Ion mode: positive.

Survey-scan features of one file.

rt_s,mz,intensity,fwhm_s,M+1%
621,100.008,1.3e1,4,-
621,128.950,5.3e1,13,-
622,694.391,2.2e1,9,-
622,390.325,3.2e1,4,-
622,159.967,1.6e1,5,-
623,115.965,3.2e1,22,-
623,111.516,1.7e1,8,-
623,117.956,1.4e1,7,-
624,241.887,2.5e1,3,-
624,111.980,2.2e1,21,-
624,376.303,1.3e1,6,-
624,149.028,9.1e0,3,-
625,186.954,5.3e1,4,-
625,139.988,2.6e1,8,-
625,149.947,8.1e0,4,-
626,128.952,4.3e1,2,-
626,115.962,2.5e1,7,-
626,112.960,1.9e1,12,-
626,171.987,1.4e1,5,-
626,700.346,1.0e1,4,-
628,113.012,1.3e1,6,-
628,157.080,9.1e0,5,-
628,145.931,2.2e1,6,-
628,100.011,9.1e0,7,-
630,425.274,1.3e1,7,-
630,243.876,1.2e1,3,-
631,367.149,1.9e1,5,-
631,143.959,2.7e1,19,-
631,157.083,1.3e1,10,-
631,359.239,9.1e0,6,-
632,139.986,2.7e1,5,-
632,141.957,5.1e1,13,-
632,367.142,3.1e1,5,-
632,367.639,1.2e1,4,-
633,128.951,4.6e1,14,-
633,111.520,2.1e1,10,-
633,186.957,5.3e1,27,-
633,368.140,2.0e1,4,-
633,169.980,1.4e1,5,-
633,112.956,1.2e1,5,-
